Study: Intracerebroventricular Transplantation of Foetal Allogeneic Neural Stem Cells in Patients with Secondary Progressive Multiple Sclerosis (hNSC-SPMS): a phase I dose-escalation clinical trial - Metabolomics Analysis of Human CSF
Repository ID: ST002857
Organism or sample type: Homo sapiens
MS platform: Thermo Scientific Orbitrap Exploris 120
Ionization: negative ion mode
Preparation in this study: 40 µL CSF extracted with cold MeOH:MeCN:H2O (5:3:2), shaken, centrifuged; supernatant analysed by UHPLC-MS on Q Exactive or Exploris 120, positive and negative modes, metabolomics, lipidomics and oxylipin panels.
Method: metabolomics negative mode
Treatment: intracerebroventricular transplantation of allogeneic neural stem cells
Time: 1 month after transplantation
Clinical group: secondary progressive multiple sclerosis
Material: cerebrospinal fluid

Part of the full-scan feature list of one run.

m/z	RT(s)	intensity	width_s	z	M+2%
611.383	184	1.0e5	5	-	-
171.103	184	9.6e4	6	-	-
241.217	184	9.2e4	10	-	-
672.119	184	7.7e4	2	-	-
240.077	184	1.1e5	5	-	-
221.121	184	6.7e5	11	-	-
155.002	184	6.2e5	18	-	-
126.905	184	4.7e5	5	-	-
83.025	184	1.8e5	1	-	-
415.307	184	1.5e5	3	-	-
393.296	184	1.1e5	9	-	-
143.991	184	9.8e4	4	-	-
115.040	184	8.2e4	10	-	-
524.134	184	7.7e4	9	-	-
424.074	184	7.7e4	6	-	-
160.937	184	7.4e4	2	-	-
351.203	184	6.8e4	10	-	-
502.087	184	6.4e4	10	-	-
173.046	184	6.3e4	10	-	-
366.269	185	7.5e5	10	-	-
305.197	185	4.8e5	5	-	-
89.024	185	4.3e5	25	-	-
299.099	185	3.5e5	11	-	-
593.373	185	2.8e5	5	1	-
473.385	185	2.7e5	5	1	-
631.079	185	2.6e5	2	-	-
365.164	185	1.6e5	10	-	-
449.295	185	1.5e5	5	-	-
425.185	185	1.2e5	4	-	-
129.056	185	1.2e5	10	-	-
465.307	185	1.1e5	4	-	-
149.061	185	9.8e4	4	-	-
485.271	185	9.2e4	8	-	-
194.906	185	8.5e4	4	-	-
163.040	185	8.4e4	5	-	-
655.123	185	8.3e4	2	-	-
329.288	185	6.8e4	10	-	-
391.262	185	6.3e4	4	-	-
327.180	185	6.3e4	3	-	-
523.062	185	3.1e5	1	1	-
149.010	185	3.0e5	4	-	-
142.020	185	9.3e4	4	-	-
121.030	185	8.8e4	7	-	-
372.294	185	8.1e4	5	-	-
611.329	185	6.5e4	11	-	-
701.594	185	2.1e5	5	1	-
534.354	185	8.9e4	5	-	-
857.093	185	1.3e6	2	1	89
821.117	185	7.1e5	1	1	50
445.139	185	4.6e5	2	1	19
803.106	185	2.6e5	2	1	69
781.095	185	1.5e5	2	1	67
180.034	185	1.4e5	12	-	-
941.051	185	7.2e4	1	-	-
940.053	185	6.6e4	1	-	-
884.112	186	3.3e5	2	1	58
253.075	186	7.6e4	1	-	-
359.048	186	6.8e4	3	-	-
242.176	186	6.6e4	3	-	-
385.118	186	4.6e5	2	1	19
421.095	186	8.4e4	2	-	-
357.014	186	7.8e4	4	-	-
240.081	186	7.8e4	10	-	-
445.085	186	9.9e5	2	1	23
224.028	186	7.2e5	5	-	-
126.905	186	4.6e5	2	-	-
371.066	186	3.3e5	2	1	22
93.021	186	1.7e5	5	-	-
127.001	186	1.4e5	5	-	-
241.039	186	1.4e5	2	-	-
463.095	186	1.1e5	1	-	-
172.958	186	9.5e4	4	-	-
301.023	186	9.0e4	4	-	-
516.391	186	6.5e4	3	-	-
299.026	186	8.2e5	2	-	-
65.015	186	4.6e5	6	-	-
491.359	186	3.5e5	2	1	-
467.315	186	3.0e5	2	-	-
224.032	186	2.5e5	6	-	-
300.026	186	1.5e5	2	-	-
505.106	186	9.2e4	2	-	-
481.062	186	8.7e4	2	-	-
306.201	186	7.7e4	5	-	-
551.130	187	5.9e5	2	1	24
591.100	187	4.1e5	1	1	-
521.101	187	2.7e5	1	1	-
519.104	187	1.9e5	2	1	-
519.391	187	1.7e5	9	-	-
641.591	187	9.3e4	4	-	-
469.312	187	8.2e4	1	-	-
614.125	187	7.5e5	1	1	32
311.296	187	6.0e5	2	1	-
389.040	187	2.7e5	1	1	-
599.526	187	1.7e5	1	-	-
799.069	187	1.1e5	2	1	93
767.043	187	8.6e4	1	1	-
595.102	187	9.9e5	2	1	29
536.381	187	2.7e5	5	1	-
135.971	187	1.9e5	22	-	-
441.263	187	1.5e5	5	-	-
447.064	187	1.5e5	6	-	-
687.578	187	1.3e5	1	-	-
871.144	187	1.2e5	2	1	106
505.052	187	1.2e5	5	1	-
395.151	187	9.8e4	3	-	-
222.125	187	8.4e4	10	-	-
838.161	187	7.8e4	2	-	-
953.123	187	7.6e4	2	1	-
337.236	188	9.4e5	3	1	-
631.078	188	9.3e5	2	1	57
275.054	188	7.5e5	8	1	41
658.097	188	2.6e5	2	1	42
343.171	188	1.8e5	8	-	-
419.151	188	1.8e5	8	-	-
717.357	188	1.6e5	2	1	-
340.211	188	1.1e5	2	-	-
721.128	188	1.1e5	2	1	96
897.813	188	1.1e5	2	1	-
653.459	188	1.0e5	9	1	-
115.004	188	1.0e5	11	-	-
279.164	188	8.5e4	2	-	-
179.035	188	8.4e4	3	-	-
110.976	188	7.8e4	14	-	-
349.055	188	7.6e4	10	-	-
266.151	188	7.3e4	18	-	-
160.937	188	6.8e4	3	-	-
134.895	188	1.4e6	17	-	-
511.473	188	8.7e5	1	1	-
533.455	188	7.0e5	2	1	-
313.192	188	4.7e5	2	1	26
136.892	188	4.1e5	10	-	-
561.438	188	1.9e5	2	1	-
161.914	188	1.9e5	11	-	-
167.837	188	1.8e5	4	-	-
291.210	188	1.5e5	1	-	-
323.220	188	1.4e5	2	-	-
613.560	188	1.0e5	3	1	-
789.592	188	1.0e5	2	1	-
248.582	188	9.6e4	6	-	-
783.074	188	9.1e4	2	-	-
663.506	188	8.7e4	2	-	-
158.912	188	7.4e4	5	-	-
417.341	188	7.4e5	3	1	-
729.626	188	7.1e5	2	1	12
495.318	188	4.7e5	2	1	-
341.174	188	4.0e5	9	-	-
136.863	188	3.1e5	6	-	-
312.172	188	1.9e5	14	-	-
807.602	188	1.2e5	2	1	-
958.149	188	1.2e5	3	1	-
301.238	188	1.1e5	2	-	-
421.148	188	1.0e5	3	-	-
276.054	188	8.2e4	4	-	-
785.072	188	7.3e4	3	-	-
917.060	188	6.8e4	2	-	-
126.965	188	7.0e5	8	-	-
927.340	188	4.8e5	1	1	44
881.083	188	1.4e5	2	-	-
882.083	188	1.3e5	2	1	-
792.033	188	1.3e5	2	-	-
919.058	188	1.0e5	2	1	-
792.377	188	9.9e4	1	1	-
918.060	188	9.2e4	1	-	-
526.109	188	8.9e4	8	-	-
789.036	189	4.3e5	2	1	58
934.128	189	1.1e5	2	-	-
130.957	189	7.8e4	8	-	-
731.121	189	1.0e6	2	1	35
717.105	189	2.0e5	1	1	36
217.854	189	9.0e4	12	-	-
91.022	190	3.0e5	5	-	-
581.140	190	2.4e5	3	1	-
595.156	190	1.3e6	3	1	26
445.085	190	1.0e6	3	1	20
365.218	190	5.4e5	10	-	-
598.131	190	4.1e5	4	1	26
575.105	190	3.2e5	4	1	-
337.311	190	1.7e5	2	1	-
201.906	190	1.6e5	14	-	-
535.403	190	9.9e4	4	-	-
160.911	190	7.5e4	6	-	-
171.832	190	7.2e4	7	-	-
611.544	191	4.9e5	2	1	-
216.854	191	3.5e5	16	-	-
596.102	191	1.4e5	1	-	-
277.184	191	8.7e4	5	-	-
781.095	191	3.2e5	1	1	92
377.237	191	2.4e5	2	1	-
655.069	191	1.5e5	2	1	-
808.114	191	1.2e5	2	1	56
658.097	191	9.3e4	3	-	-
241.039	191	7.3e4	4	-	-
745.118	191	4.2e5	2	1	38
363.252	191	2.8e5	2	-	-
755.641	191	1.1e5	2	1	-
521.334	191	8.5e4	2	-	-
669.298	191	8.2e4	3	-	-
631.078	191	6.8e5	2	1	56
811.142	191	1.8e5	2	1	88
685.116	191	1.8e5	3	-	-
375.042	191	1.7e5	3	-	-
93.021	191	1.5e5	6	-	-
339.207	191	1.2e5	2	-	-
669.120	191	1.0e5	2	-	-
298.156	191	9.4e4	12	-	-
581.050	191	9.1e4	2	-	-
687.113	191	7.7e4	3	-	-
375.025	191	6.7e4	3	-	-
158.871	192	9.8e4	12	-	-
300.026	192	7.5e4	5	-	-
153.869	192	6.7e4	4	-	-
744.194	192	6.7e4	3	-	-
857.093	192	4.8e5	1	1	81
655.123	192	4.0e5	2	1	32
821.117	192	2.2e5	2	-	-
671.154	192	1.4e6	2	1	34
80.917	192	5.6e5	18	-	-
884.112	192	1.1e5	1	1	-
801.108	192	7.2e4	3	-	-
113.989	192	7.4e4	1	-	-
132.900	193	7.7e4	9	-	-
174.887	193	1.8e5	16	-	-
751.165	193	8.5e4	3	-	-
701.594	193	2.5e5	6	-	-
163.040	193	9.2e4	1	-	-
172.958	193	8.2e4	5	-	-
587.339	194	6.3e5	2	1	49
677.550	194	5.5e5	2	1	33
400.307	194	5.3e5	2	1	-
613.541	194	3.9e5	2	1	-
443.242	194	3.0e5	3	1	-
639.557	194	2.4e5	2	-	-
539.093	194	2.0e5	2	-	-
641.573	194	1.3e5	2	-	-
293.179	194	1.1e5	12	-	-
611.526	194	7.5e4	2	-	-
571.326	194	7.4e4	2	-	-
821.647	194	6.6e4	2	-	-
377.004	194	6.0e5	2	1	18
509.064	194	4.2e5	2	1	19
658.139	194	1.6e5	2	-	-
567.088	194	1.5e5	2	-	-
614.358	194	1.2e5	2	-	-
603.086	194	1.1e5	2	-	-
477.289	194	1.0e5	1	-	-
704.569	194	8.8e4	5	-	-
457.226	194	9.6e5	2	1	-
731.067	194	9.5e5	2	1	38
525.076	194	8.0e5	2	1	-
789.035	194	3.6e5	2	1	60
657.138	194	2.2e5	4	-	-
731.121	194	2.0e5	2	-	-
823.115	194	1.6e5	4	-	-
717.106	194	1.4e5	2	-	-
653.459	194	1.4e5	3	-	-
640.128	194	1.3e5	3	-	-
733.118	194	1.3e5	2	-	-
437.025	194	9.2e4	2	-	-
535.098	194	6.9e4	2	-	-
729.069	194	5.3e5	2	1	-
452.040	194	1.7e5	2	-	-
705.097	194	9.2e4	2	-	-
126.965	195	7.3e5	4	-	-
78.919	195	5.4e5	23	-	-
599.060	195	7.2e4	3	-	-
145.027	195	6.5e4	2	-	-
636.128	195	6.9e4	4	-	-
159.943	195	6.7e4	2	-	-
653.144	195	1.4e6	5	1	32
365.265	195	1.3e6	2	1	40
929.133	195	1.0e6	3	1	93
126.965	195	7.4e5	7	-	-
957.152	195	2.8e5	3	1	-
639.128	195	1.9e5	4	-	-
935.127	195	1.2e5	2	-	-
311.099	195	7.6e4	1	-	-
669.298	195	7.6e4	1	-	-
248.582	195	7.4e4	2	-	-
894.157	196	9.6e5	4	-	-
857.093	196	6.4e5	2	1	94
896.154	196	4.9e5	4	1	-
805.105	196	3.5e5	4	1	25
801.108	196	1.5e5	2	1	-
822.117	196	1.4e5	4	-	-
884.111	196	1.3e5	1	1	-
190.885	196	6.8e4	3	-	-
959.150	196	1.3e5	2	-	-
132.868	196	1.0e6	2	-	-
956.152	196	3.9e5	2	-	-
893.156	197	1.3e6	3	-	-
803.106	197	5.8e5	3	1	-
112.988	197	5.7e5	3	-	-
701.595	197	3.9e5	2	1	-
797.145	197	3.8e5	2	-	-
136.863	197	3.5e5	4	-	-
579.070	197	2.1e5	3	1	-
611.383	197	1.5e5	3	-	-
118.970	197	1.2e5	4	-	-
737.143	197	1.2e5	2	-	-
895.155	197	8.6e5	3	-	-
669.121	197	5.8e5	2	1	24
299.099	197	5.2e5	2	-	-
151.006	197	4.1e5	2	-	-
652.159	197	3.9e5	2	1	-
634.076	197	3.5e5	4	-	-
670.176	197	3.1e5	2	1	-
533.352	197	3.1e5	2	-	-
735.144	197	2.1e5	2	-	-
143.991	197	1.8e5	3	-	-
317.072	197	1.3e6	2	-	-
631.079	197	1.2e6	4	1	62
299.026	197	4.7e5	2	-	-
94.925	197	2.8e5	2	-	-
301.041	197	2.5e5	2	-	-
121.944	197	2.3e5	2	-	-
226.062	197	2.3e5	2	-	-
593.373	197	2.2e5	3	-	-
641.107	197	1.9e5	2	-	-
317.055	197	1.6e5	2	-	-
241.074	197	1.4e5	1	-	-
585.528	197	9.1e4	3	-	-
474.388	197	7.2e4	4	-	-
275.054	198	1.1e6	2	-	-
387.097	198	6.9e5	2	1	-
119.947	198	6.0e5	2	-	-
93.001	198	5.8e5	2	-	-
92.928	198	3.7e5	3	-	-
146.966	198	3.3e5	2	-	-
795.147	198	3.2e5	2	1	-
419.152	198	2.5e5	4	-	-
173.025	198	2.4e5	1	-	-
365.164	198	1.6e5	2	-	-
276.054	198	1.6e5	2	-	-
519.390	198	1.5e5	2	-	-
241.039	198	1.4e5	2	-	-
150.009	198	6.8e5	2	-	-
269.249	198	4.8e5	4	-	-
277.051	198	4.6e5	2	-	-
669.175	198	4.4e5	2	-	-
448.064	198	2.7e5	3	-	-
599.544	198	2.2e5	1	-	-
635.073	198	2.0e5	3	-	-
536.381	198	1.5e5	8	-	-
243.053	198	1.3e5	2	-	-
158.871	198	1.2e5	2	-	-
351.251	198	3.0e5	2	-	-
512.362	198	2.9e5	1	-	-
99.926	198	1.7e5	3	-	-
161.914	198	1.5e5	6	-	-
215.033	198	1.2e5	2	-	-
121.016	198	9.8e4	4	-	-
685.115	198	4.5e5	2	-	-
433.066	198	3.7e5	2	-	-
721.092	198	1.6e5	1	-	-
449.078	199	1.1e6	1	-	-
301.006	199	8.6e5	1	-	-
581.140	199	6.6e5	2	1	29
519.104	199	5.2e5	1	1	-
447.064	199	4.9e5	3	-	-
523.062	199	4.2e5	2	1	-
952.125	199	3.0e5	2	1	-
147.959	199	2.0e5	15	-	-
217.854	199	7.5e4	2	-	-
874.162	199	1.1e6	4	1	-
463.095	199	5.2e5	1	-	-
527.088	199	3.0e5	2	-	-
256.846	199	1.3e5	1	-	-
361.027	199	1.1e5	1	-	-
270.252	199	9.3e4	2	-	-
303.002	199	9.3e4	1	-	-
578.140	199	8.3e4	2	-	-
899.183	199	6.4e5	5	-	-
658.097	199	2.9e5	4	1	-
951.125	199	2.9e5	2	-	-
491.090	199	2.0e5	2	-	-
595.102	199	9.2e5	2	1	30
174.887	199	1.8e5	2	-	-
669.299	199	7.9e4	1	-	-
824.145	200	4.3e5	2	1	62
221.121	200	3.4e5	2	-	-
366.268	200	1.8e5	2	-	-
180.034	200	1.3e5	17	-	-
326.188	200	1.4e5	18	-	-
755.527	200	1.0e5	3	-	-
173.046	200	6.5e4	3	-	-
587.339	200	6.7e5	4	1	44
677.550	200	5.7e5	4	1	40
627.557	200	2.8e5	2	1	-
569.329	200	2.0e5	2	1	-
512.362	200	1.9e5	2	-	-
365.164	200	1.7e5	2	-	-
445.239	200	1.5e5	7	-	-
702.597	200	1.3e5	3	-	-
281.249	200	1.2e5	2	-	-
519.391	200	1.1e5	4	-	-
444.245	200	9.4e4	2	-	-
647.306	200	6.4e4	5	-	-
477.289	201	2.4e5	3	-	-
455.232	201	2.0e5	2	1	-
653.089	201	1.7e5	3	-	-
